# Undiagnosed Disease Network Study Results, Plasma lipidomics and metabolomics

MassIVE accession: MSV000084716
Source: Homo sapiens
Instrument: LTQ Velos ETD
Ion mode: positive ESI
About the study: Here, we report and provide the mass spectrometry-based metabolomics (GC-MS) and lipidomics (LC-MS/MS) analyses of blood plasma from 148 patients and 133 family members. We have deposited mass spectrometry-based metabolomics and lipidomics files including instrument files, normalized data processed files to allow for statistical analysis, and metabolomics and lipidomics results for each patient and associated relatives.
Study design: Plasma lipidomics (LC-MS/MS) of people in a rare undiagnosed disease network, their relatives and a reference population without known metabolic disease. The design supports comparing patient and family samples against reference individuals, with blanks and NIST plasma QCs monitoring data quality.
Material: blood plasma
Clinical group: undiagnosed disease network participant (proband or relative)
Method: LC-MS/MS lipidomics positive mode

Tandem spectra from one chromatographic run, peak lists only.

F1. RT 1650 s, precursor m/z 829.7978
m/z       Height %
-------------------
95.085    6
109.101   4
225.222   12
272.297   8
512.724   2
523.473   42
570.548   100

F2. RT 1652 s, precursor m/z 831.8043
m/z       Height %
-------------------
95.085    5
109.101   3
123.117   2
225.222   6
226.225   5
272.297   5
273.300   4
523.472   13
524.476   39
525.479   39
570.548   21
571.551   79
572.554   100

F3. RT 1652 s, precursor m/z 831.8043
m/z       Height %
-------------------
523.465   12
524.483   32
525.458   31
570.580   25
571.564   89
572.511   100
814.753   8

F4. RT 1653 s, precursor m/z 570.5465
m/z       Height %
-------------------
120.986   4
123.010   8
125.100   3
134.980   10
137.045   6
144.126   2
149.029   7
151.049   4
153.027   2
158.174   3
163.035   3
172.173   3
207.131   4
225.115   55
253.218   3
254.229   26
271.218   10
272.248   100
283.190   2
299.173   22
310.307   2
328.250   17
496.447   11
514.538   3
553.344   3

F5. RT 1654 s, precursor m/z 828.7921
m/z       Height %
-------------------
95.086    3
225.221   5
271.290   4
523.472   42
550.493   2
569.542   100
572.475   3
600.509   2

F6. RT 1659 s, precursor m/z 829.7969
m/z       Height %
-------------------
523.456   22
524.422   38
569.635   2
570.572   53
571.513   100
813.653   6

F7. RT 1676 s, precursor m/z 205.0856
m/z       Height %
-------------------
93.088    4
104.103   16
105.067   12
107.080   3
109.125   5
111.040   2
121.035   7
135.090   6
148.992   100
161.171   4
164.096   4
186.129   4
187.071   4

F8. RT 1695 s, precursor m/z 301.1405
m/z       Height %
-------------------
189.164   1
301.144   100

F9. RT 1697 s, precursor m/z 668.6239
m/z       Height %
-------------------
369.323   47
370.337   100
371.348   75
650.657   2
651.591   6

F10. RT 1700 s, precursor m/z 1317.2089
m/z       Height %
-------------------
327.054   3
849.324   2
983.800   5
1049.683  8
1089.099  2
1151.079  3
1168.266  3
1184.713  6
1185.776  7
1188.013  9
1224.894  2
1226.742  9
1235.045  9
1239.867  4
1248.943  4
1251.282  4
1260.194  3
1263.544  6
1268.848  4
1269.774  4
1272.369  4
1273.654  4
1274.582  3
1275.203  3
1278.618  4
1281.832  12
1298.956  100
1299.833  46
1300.460  18

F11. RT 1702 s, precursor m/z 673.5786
m/z       Height %
-------------------
147.117   1
161.133   2
303.229   52
304.233   49
305.236   10
369.352   4
370.355   8
371.359   2
673.582   100

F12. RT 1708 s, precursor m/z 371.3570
m/z       Height %
-------------------
135.017   40
135.996   45
147.015   32
148.020   40
149.058   32
150.016   25
161.065   39
162.085   57
163.066   34
176.084   35
189.054   34
190.127   48
203.139   28
204.130   59
205.137   33
216.131   56
217.095   28
220.146   29
230.160   34
231.206   32
234.150   54
235.188   47
243.177   30
244.146   100
245.142   70
248.162   29
258.171   52
259.187   47
260.193   65
261.203   54
273.273   29
274.199   40
275.208   41
287.229   28
288.236   64
289.211   71

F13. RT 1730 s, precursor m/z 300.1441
m/z       Height %
-------------------
73.075    3
106.132   8
114.022   8
129.910   3
135.170   3
140.142   4
168.055   5
174.145   9
184.112   21
185.153   8
189.187   4
192.097   2
199.987   5
236.218   5
239.014   15
240.130   6
258.193   11
266.217   19
272.148   4
281.196   3
282.229   53
283.213   100

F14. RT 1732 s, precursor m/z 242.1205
m/z       Height %
-------------------
88.119    3
95.091    2
98.060    12
109.095   3
130.165   3
154.160   2
155.945   2
169.041   2
178.127   3
182.013   100
183.067   8
184.067   7
196.236   12
200.141   7
214.269   5
223.239   6
224.061   23
225.249   13
226.044   3

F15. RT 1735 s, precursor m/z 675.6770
m/z       Height %
-------------------
277.074   2
305.217   76
306.232   100
307.229   34
349.279   4
369.324   67
370.397   8
371.442   9
491.655   2
545.291   3
615.524   3
629.676   3
657.641   15
668.234   2

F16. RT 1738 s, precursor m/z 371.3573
m/z       Height %
-------------------
135.071   36
136.049   39
147.018   34
148.071   28
149.088   29
150.046   27
161.081   35
162.101   54
163.110   22
175.138   22
176.144   29
190.156   33
203.197   29
204.171   38
205.146   31
215.176   20
216.173   44
217.188   29
219.173   20
220.232   23
230.201   37
234.231   43
235.257   20
243.209   39
244.212   100
245.225   49
248.256   28
258.265   50
259.254   53
260.252   56
274.342   43
275.294   23
287.272   21
288.272   51
289.284   42
314.303   23

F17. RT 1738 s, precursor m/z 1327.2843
m/z       Height %
-------------------
667.235   78
1066.081  56
1077.783  67
1143.726  73
1151.307  92
1181.888  79
1185.201  55
1195.430  11
1227.556  69
1261.719  65
1266.046  24
1266.657  16
1271.833  15
1280.294  100
1282.322  98
1298.138  14
1309.148  41

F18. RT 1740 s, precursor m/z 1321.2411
m/z       Height %
-------------------
425.411   5
544.583   23
625.588   14
639.871   9
776.580   9
812.678   11
897.862   6
1008.456  22
1018.239  15
1054.108  12
1076.031  7
1115.647  3
1172.188  11
1187.842  5
1190.952  8
1214.113  34
1233.047  13
1246.833  12
1259.329  19
1260.831  18
1264.777  10
1267.032  12
1277.386  19
1279.518  3
1284.948  42
1291.035  13
1302.447  21
1303.573  100
1312.502  18

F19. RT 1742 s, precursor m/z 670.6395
m/z       Height %
-------------------
177.166   3
193.035   4
303.254   100
367.348   3
369.423   17
370.356   35
371.402   19
383.200   2
397.365   2
420.266   3
472.465   3
492.408   3
521.549   4
522.205   3
538.329   4
555.455   5
556.555   3
565.449   4
567.329   5
569.594   4
582.336   2
583.573   3
597.339   4
607.529   3
612.008   3
618.624   5
624.513   4
634.649   3
641.472   7
652.380   8
653.430   9

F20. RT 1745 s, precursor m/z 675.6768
m/z       Height %
-------------------
305.232   69
306.267   100
307.257   36
370.408   5
371.441   2
657.558   8

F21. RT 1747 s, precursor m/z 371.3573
m/z       Height %
-------------------
135.030   44
136.023   50
147.057   41
148.021   49
149.021   41
150.050   37
161.067   44
162.056   61
163.051   38
176.080   42
189.115   32
190.115   56
191.166   31
203.112   28
204.125   62
205.113   35
216.130   45
217.145   33
220.201   29
230.198   37
233.193   33
234.213   59
235.166   47
243.147   27
244.152   100
245.148   72
248.186   30
258.206   66
259.184   49
260.177   57
261.196   48
274.196   46
275.204   44
287.225   28
288.227   56
289.208   75

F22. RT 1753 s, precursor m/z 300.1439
m/z       Height %
-------------------
73.913    2
90.089    2
98.033    13
123.034   7
167.037   6
168.165   7
204.216   9
211.876   10
229.217   6
233.073   9
236.884   12
240.115   18
241.024   6
244.956   7
254.144   10
255.056   7
258.008   3
266.184   10
271.198   8
282.209   58
283.104   100

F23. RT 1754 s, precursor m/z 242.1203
m/z       Height %
-------------------
97.130    5
98.135    11
110.033   3
113.060   2
121.022   2
122.978   5
124.110   5
128.133   5
152.041   2
155.861   5
164.806   5
169.046   10
182.025   100
183.014   31
184.109   5
200.226   3
207.017   4
224.230   41
225.200   16

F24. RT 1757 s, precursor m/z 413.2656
m/z       Height %
-------------------
122.857   2
170.974   7
189.102   6
223.169   3
283.226   5
301.163   100
302.132   3
325.180   4
353.254   5
355.236   2
367.366   2
394.226   4
395.264   21
396.357   5
413.270   57

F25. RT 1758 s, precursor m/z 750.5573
m/z       Height %
-------------------
309.299   9
321.273   24
380.407   8
381.286   15
382.001   8
383.328   8
388.195   9
446.421   12
490.468   10
532.448   9
565.111   9
578.405   9
614.209   14
620.483   17
634.402   10
637.041   9
648.712   12
662.553   13
663.449   13
664.710   27
665.335   33
687.912   16
689.434   14
690.626   36
691.444   21
692.445   66
693.458   11
704.177   12
706.418   11
707.637   18
714.913   14
715.715   24
731.719   40
732.614   100
733.564   28
741.936   17

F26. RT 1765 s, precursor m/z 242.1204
m/z       Height %
-------------------
98.115    5
113.080   3
121.102   2
123.931   2
127.094   3
132.034   3
138.104   3
142.121   3
143.029   2
164.052   6
165.009   5
169.124   14
170.105   3
180.023   3
182.008   100
182.974   14
184.227   7
196.134   5
198.157   2
200.127   12
206.178   3
207.195   3
214.109   4
224.121   41
225.137   19

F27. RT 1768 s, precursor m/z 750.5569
m/z       Height %
-------------------
321.374   21
381.282   8
413.491   9
433.470   10
493.743   9
534.524   9
560.487   9
562.338   13
576.526   10
583.345   8
586.538   14
602.485   9
614.141   9
616.792   11
618.581   28
619.555   9
620.520   13
645.847   11
661.604   11
662.878   18
663.568   30
665.363   18
676.446   16
683.304   10
690.351   40
691.523   30
692.442   40
693.296   12
708.190   10
712.343   8
715.642   18
716.522   11
718.657   11
731.899   24
732.736   100
733.597   16

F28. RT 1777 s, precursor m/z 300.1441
m/z       Height %
-------------------
76.094    15
123.089   21
142.855   8
168.060   100
174.098   8
194.067   8
202.010   5
240.140   65
241.084   18
245.074   26
254.251   37
255.094   90
257.201   18
258.150   32
282.092   81
283.200   87

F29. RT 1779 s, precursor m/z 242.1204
m/z       Height %
-------------------
98.009    11
127.877   3
142.185   3
158.058   4
161.169   2
169.081   6
180.205   3
181.958   100
183.069   9
183.999   3
196.170   4
199.953   12
206.259   3
213.131   2
223.116   3
224.172   32
225.149   20

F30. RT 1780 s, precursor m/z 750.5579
m/z       Height %
-------------------
275.005   9
294.968   23
311.213   7
329.123   9
358.158   14
370.006   9
432.291   10
464.194   13
498.352   11
504.378   10
548.337   8
583.379   7
602.355   9
607.348   13
614.113   14
618.397   11
620.380   15
624.237   10
630.928   10
662.680   8
663.489   34
665.238   29
673.942   9
674.778   7
689.606   13
690.560   27
691.363   13
692.316   59
693.305   17
694.500   12
704.258   8
708.699   8
715.589   17
723.739   10
732.286   100
733.425   41
